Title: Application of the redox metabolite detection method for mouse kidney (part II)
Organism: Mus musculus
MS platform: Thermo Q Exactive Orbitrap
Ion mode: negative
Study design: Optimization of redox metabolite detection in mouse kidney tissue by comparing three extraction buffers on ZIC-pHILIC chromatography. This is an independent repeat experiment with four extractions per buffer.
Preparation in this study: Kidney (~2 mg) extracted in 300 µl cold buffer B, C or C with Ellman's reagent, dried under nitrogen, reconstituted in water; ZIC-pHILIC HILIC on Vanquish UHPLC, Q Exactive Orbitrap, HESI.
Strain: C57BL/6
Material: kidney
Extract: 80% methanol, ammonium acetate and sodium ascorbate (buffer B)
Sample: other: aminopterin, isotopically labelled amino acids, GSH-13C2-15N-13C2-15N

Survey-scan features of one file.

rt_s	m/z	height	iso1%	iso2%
619	180.958	9.8e4	-	-
619	262.908	8.3e4	-	-
619	208.935	8.2e4	-	-
619	244.906	6.4e4	-	-
619	138.942	5.8e4	-	-
619	259.130	5.6e4	-	-
619	166.957	5.4e4	-	-
620	222.915	2.1e5	-	-
620	406.903	7.5e4	-	-
621	232.925	2.5e5	-	-
621	140.978	2.1e5	-	-
621	228.932	2.1e5	-	-
621	391.004	1.9e5	12	-
621	261.029	1.4e5	-	-
621	206.950	1.2e5	-	-
621	198.954	1.2e5	-	-
621	162.960	9.0e4	-	-
621	336.899	7.3e4	-	-
621	328.925	7.1e4	-	-
621	310.902	6.7e4	-	-
621	328.879	6.3e4	-	-
621	320.896	5.9e4	-	-
621	412.986	5.5e4	-	-
621	267.073	5.4e4	-	-
621	194.940	5.3e4	-	-
621	235.121	5.0e4	-	-
621	156.955	5.0e4	-	-
622	260.998	1.4e5	3	-
623	369.022	4.3e5	13	-
623	266.088	2.0e5	-	-
623	258.921	1.4e5	-	-
623	298.914	7.7e4	-	-
623	313.931	6.6e4	-	-
623	281.126	5.3e4	-	-
623	199.098	5.0e4	-	-
623	300.991	4.7e4	-	-
626	173.016	2.6e5	17	-
626	231.027	1.5e5	-	-
626	103.004	1.4e5	-	-
626	294.179	7.1e4	-	-
626	120.012	6.6e4	-	-
626	177.041	6.3e4	-	-
626	197.987	5.9e4	-	-
626	250.947	5.6e4	-	-
626	510.041	5.2e4	-	-
626	220.936	5.0e4	-	-
626	406.978	4.7e4	-	-
627	307.951	5.3e4	-	-
628	247.031	2.1e5	-	-
628	267.958	9.7e4	-	-
628	233.078	8.1e4	-	-
628	238.979	5.4e4	-	-
628	246.073	4.8e4	-	-
629	488.059	6.6e4	-	-
629	287.136	6.2e4	-	-
630	161.994	2.3e5	-	-
630	201.986	2.3e5	-	-
630	198.986	2.2e5	-	-
630	86.025	2.2e5	-	-
630	303.013	1.8e5	-	-
630	105.936	1.7e5	-	-
630	282.065	1.6e5	-	-
630	217.989	1.4e5	-	-
630	276.084	1.4e5	-	-
630	185.020	1.3e5	-	-
630	275.125	1.0e5	-	-
630	235.962	8.2e4	-	-
630	180.004	7.9e4	-	-
630	179.992	7.9e4	-	-
630	319.115	7.7e4	-	-
630	295.966	7.4e4	-	-
630	223.994	6.1e4	-	-
630	301.934	5.7e4	-	-
630	340.005	4.9e4	-	-
630	324.995	4.7e4	-	-
631	381.091	5.3e4	-	-
632	281.031	2.8e5	-	-
632	158.009	1.7e5	-	-
632	304.067	1.6e5	22	-
632	114.020	1.5e5	-	-
632	400.990	1.4e5	-	-
632	280.978	1.3e5	-	-
632	235.991	1.1e5	-	-
632	314.965	9.7e4	-	-
632	422.972	8.3e4	-	-
632	281.952	7.9e4	-	-
632	195.969	7.8e4	-	-
632	303.935	7.8e4	-	-
632	283.070	6.7e4	-	-
632	172.025	6.5e4	-	-
632	358.956	5.8e4	-	-
632	282.107	5.5e4	-	-
632	244.046	5.4e4	-	-
632	259.958	4.8e4	-	-
633	279.233	6.2e4	-	-
633	263.942	6.2e4	-	-
634	174.004	4.1e5	7	-
634	130.015	2.4e5	-	-
634	112.004	2.4e5	-	-
634	276.929	2.2e5	-	-
634	271.105	2.0e5	25	-
634	379.930	1.8e5	-	-
634	252.924	1.5e5	-	-
634	445.017	1.4e5	-	-
634	163.025	1.4e5	-	-
634	102.020	1.1e5	-	-
634	133.009	9.1e4	-	-
634	296.963	8.7e4	-	-
634	192.920	7.2e4	-	-
634	219.978	6.5e4	-	-
634	92.022	6.4e4	-	-
634	250.153	5.9e4	-	-
634	363.001	5.8e4	-	-
634	399.904	5.4e4	-	-
634	373.913	5.1e4	-	-
634	196.929	5.0e4	-	-
634	200.986	4.8e4	-	-
634	379.033	4.7e4	-	-
636	357.948	3.5e5	-	-
636	322.045	2.6e5	-	-
636	358.102	1.4e5	8	-
636	297.955	1.2e5	-	-
637	304.008	2.4e5	9	-
637	455.925	1.4e5	-	-
637	133.019	1.3e5	-	-
637	319.012	8.9e4	-	-
637	326.989	8.5e4	-	-
637	477.907	7.6e4	-	-
637	369.082	6.9e4	-	-
637	335.966	6.5e4	-	-
637	185.118	6.3e4	-	-
637	394.940	5.9e4	-	-
637	275.936	5.8e4	-	-
637	170.028	5.5e4	-	-
637	211.134	5.0e4	-	-
637	269.091	4.9e4	-	-
637	232.940	4.8e4	-	-
637	498.968	4.7e4	-	-
638	220.900	8.6e4	-	-
639	316.937	3.4e5	-	-
639	334.880	2.2e5	-	-
639	357.000	1.8e5	-	-
639	152.927	1.7e5	-	-
639	198.918	1.7e5	-	-
639	434.865	1.7e5	-	-
639	274.981	1.6e5	-	-
639	136.962	1.2e5	-	-
639	355.016	1.2e5	-	-
639	314.880	1.1e5	-	-
639	238.910	1.1e5	-	-
639	272.947	9.9e4	-	-
639	230.991	8.2e4	-	-
639	274.872	8.2e4	-	-
639	234.914	7.9e4	-	-
639	180.952	7.7e4	-	-
639	356.862	7.1e4	-	-
639	291.012	6.9e4	-	-
639	136.950	6.9e4	-	-
639	178.884	6.8e4	-	-
639	197.895	6.3e4	-	-
639	252.973	6.2e4	-	-
639	497.881	6.1e4	-	-
639	323.048	6.1e4	-	-
639	232.893	5.9e4	-	-
639	377.922	5.6e4	-	-
639	200.174	5.6e4	-	-
639	334.948	5.6e4	-	-
639	303.095	5.5e4	-	-
639	137.941	5.3e4	-	-
639	238.992	5.0e4	-	-
639	168.007	4.9e4	-	-
639	503.196	4.7e4	-	-
640	333.121	1.2e5	9	-
640	575.885	8.0e4	-	-
641	292.923	2.9e5	-	-
641	412.883	2.7e5	-	-
641	236.903	1.6e5	-	-
641	261.038	1.1e5	-	-
641	168.991	9.7e4	-	-
641	116.983	9.0e4	-	-
641	161.009	8.4e4	-	-
641	437.034	8.0e4	-	-
641	232.902	7.6e4	-	-
641	98.974	7.5e4	-	-
641	227.071	7.4e4	-	-
641	276.895	6.3e4	-	-
641	364.067	5.9e4	-	-
641	336.876	5.9e4	-	-
641	316.954	5.6e4	-	-
641	187.098	5.4e4	-	-
641	220.147	5.0e4	-	-
641	428.847	4.9e4	-	-
641	412.870	4.9e4	-	-
642	454.839	6.9e4	-	-
643	146.994	3.0e5	-	-
643	118.952	2.1e5	-	-
643	336.062	1.0e5	-	-
643	442.053	1.0e5	-	-
643	119.050	8.8e4	-	-
643	532.842	8.2e4	-	-
643	358.869	5.4e4	-	-
643	673.864	4.8e4	-	-
644	328.937	2.1e5	-	-
645	629.137	3.6e5	26	12
645	365.054	2.8e5	24	-
645	336.888	2.4e5	-	-
645	96.977	2.4e5	-	-
645	346.948	2.0e5	-	-
645	349.022	1.5e5	-	-
645	221.060	9.7e4	-	-
645	456.847	8.0e4	-	-
645	260.892	7.2e4	-	-
645	424.951	6.3e4	-	-
645	145.123	6.0e4	-	-
645	434.939	5.8e4	-	-
645	348.026	5.6e4	-	-
645	321.064	5.5e4	-	-
645	330.871	5.3e4	-	-
645	409.044	5.1e4	-	-
645	334.063	4.8e4	-	-
646	285.019	2.1e5	-	-
647	80.965	1.6e5	-	-
647	418.974	1.5e5	-	-
647	320.075	1.2e5	-	-
647	278.036	1.1e5	-	-
647	362.996	1.0e5	-	-
647	72.993	9.7e4	-	-
647	274.141	9.5e4	-	-
647	314.980	8.5e4	-	-
647	364.057	8.4e4	-	-
647	390.955	8.0e4	-	-
647	377.013	7.7e4	-	-
647	213.186	7.3e4	-	-
647	387.010	6.9e4	-	-
647	221.012	6.3e4	-	-
647	267.015	5.2e4	-	-
647	247.130	5.0e4	-	-
647	412.957	5.0e4	-	-
647	442.554	4.9e4	-	-
647	299.002	4.8e4	-	-
647	555.080	4.8e4	-	-
647	280.207	4.7e4	-	-
650	135.034	2.6e5	-	-
650	392.016	2.5e5	-	-
650	217.056	2.4e5	-	-
650	217.119	1.9e5	-	-
650	217.035	1.7e5	-	-
650	87.009	1.6e5	-	-
650	303.131	1.2e5	-	-
650	503.162	1.2e5	-	-
650	138.020	1.0e5	-	-
650	535.037	9.6e4	-	-
650	559.179	7.5e4	-	-
650	396.992	7.3e4	-	-
650	298.060	6.4e4	-	-
650	342.948	6.3e4	-	-
650	300.019	5.7e4	-	-
650	342.057	5.6e4	-	-
650	385.027	5.4e4	-	-
650	279.233	5.4e4	-	-
650	318.047	5.1e4	-	-
650	358.887	5.0e4	-	-
651	290.036	5.4e4	-	-
652	306.940	4.3e5	13	-
652	135.024	3.6e5	-	-
652	367.105	3.1e5	20	-
652	161.009	1.3e5	-	-
652	360.123	1.0e5	-	-
652	207.025	9.4e4	-	-
652	446.933	9.0e4	-	-
652	183.103	7.9e4	-	-
652	306.113	7.2e4	-	-
652	284.022	6.9e4	-	-
652	393.032	6.6e4	-	-
652	317.183	6.4e4	-	-
652	239.023	6.2e4	-	-
652	262.972	5.4e4	-	-
652	462.897	5.3e4	-	-
652	285.026	4.9e4	-	-
652	234.158	4.9e4	-	-
652	284.030	4.8e4	-	-
653	415.037	3.7e5	18	2
654	326.974	3.9e5	12	-
654	255.075	3.3e5	13	-
654	117.019	2.9e5	-	-
654	157.012	2.6e5	-	-
654	88.988	2.5e5	-	-
654	241.030	2.0e5	-	-
654	235.014	1.6e5	-	-
654	282.033	1.3e5	-	-
654	245.028	1.1e5	-	-
654	437.019	1.1e5	6	-
654	278.981	9.6e4	-	-
654	468.915	9.4e4	-	-
654	374.037	9.2e4	-	-
654	224.033	8.0e4	-	-
654	245.125	7.1e4	-	-
654	250.978	6.8e4	-	-
654	342.939	6.6e4	-	-
654	313.081	6.6e4	-	-
654	98.025	6.5e4	-	-
654	103.004	6.3e4	-	-
654	169.087	6.2e4	-	-
654	456.993	5.4e4	-	-
654	319.044	5.3e4	-	-
654	398.132	5.2e4	-	-
654	497.055	5.1e4	-	-
654	118.015	4.9e4	-	-
655	348.956	2.4e5	12	-
655	560.141	1.1e5	31	-
655	309.992	9.3e4	-	-
656	283.030	4.0e5	-	-
656	392.028	3.7e5	-	-
656	135.035	3.6e5	-	-
656	505.989	3.0e5	15	-
656	320.997	2.5e5	-	-
656	263.038	2.1e5	-	-
656	263.475	2.1e5	-	-
656	366.109	1.7e5	-	-
656	279.566	1.2e5	-	-
656	351.038	1.2e5	-	-
656	219.036	1.1e5	-	-
656	391.032	1.0e5	-	-
656	206.989	9.3e4	-	-
656	125.024	8.9e4	-	-
656	221.012	8.3e4	-	-
656	289.141	8.2e4	-	-
656	141.019	8.1e4	-	-
656	185.082	8.1e4	-	-
656	459.001	7.6e4	-	-
656	501.061	6.6e4	-	-
656	227.071	6.1e4	-	-
656	480.984	5.8e4	-	-
656	135.072	5.7e4	-	-
656	290.971	5.2e4	-	-
656	446.920	5.2e4	-	-
656	318.150	5.2e4	-	-
656	431.030	5.2e4	-	-
656	336.971	5.0e4	-	-
656	279.037	4.8e4	-	-
656	467.035	4.7e4	-	-
658	132.030	2.1e5	-	-
658	388.966	1.7e5	15	-
658	527.957	1.6e5	27	29
658	587.031	1.3e5	29	-
658	219.049	1.2e5	-	-
658	239.004	1.0e5	-	-
658	320.063	8.5e4	-	-
658	107.934	7.6e4	-	-
658	370.938	7.2e4	-	-
658	360.011	6.3e4	-	-
658	387.970	6.3e4	-	-
658	409.100	5.8e4	-	-
658	323.079	5.3e4	-	-
658	215.033	5.2e4	-	-
658	143.035	5.1e4	-	-
658	500.068	5.0e4	-	-
658	282.522	5.0e4	-	-
658	609.012	4.8e4	-	-
660	282.020	3.0e5	-	-
660	317.147	2.2e5	-	-
660	361.007	2.1e5	-	-
660	273.997	1.1e5	-	-
660	198.002	9.5e4	-	-
660	652.048	8.9e4	-	-
660	112.988	8.7e4	-	-
660	325.520	8.0e4	-	-
660	685.011	7.4e4	-	-
660	137.941	7.2e4	-	-
660	295.979	6.9e4	-	-
660	305.063	6.9e4	-	-
660	199.000	6.6e4	-	-
662	402.996	1.4e5	-	-
663	189.052	7.6e4	-	-
663	74.025	7.0e4	-	-
663	483.105	6.3e4	-	-
663	251.104	5.7e4	-	-
663	199.098	5.5e4	-	-
664	274.104	5.0e4	-	-
665	240.547	6.7e4	-	-
665	91.040	6.2e4	-	-
665	254.989	5.3e4	-	-
666	482.102	2.9e5	-	-
667	454.076	1.4e5	36	-
667	482.010	1.3e5	-	-
667	177.546	1.1e5	-	-
667	460.028	1.1e5	-	-
667	361.042	7.4e4	-	-
667	175.036	6.2e4	-	-
667	536.069	5.4e4	-	-
667	238.910	5.3e4	-	-
667	180.952	4.7e4	-	-
667	219.015	4.7e4	-	-
669	230.997	3.7e5	-	-
669	180.522	2.5e5	-	-
669	196.929	6.1e4	-	-
669	103.040	5.8e4	-	-
669	136.950	5.7e4	-	-
669	481.168	5.5e4	-	-
670	378.081	3.2e5	22	-
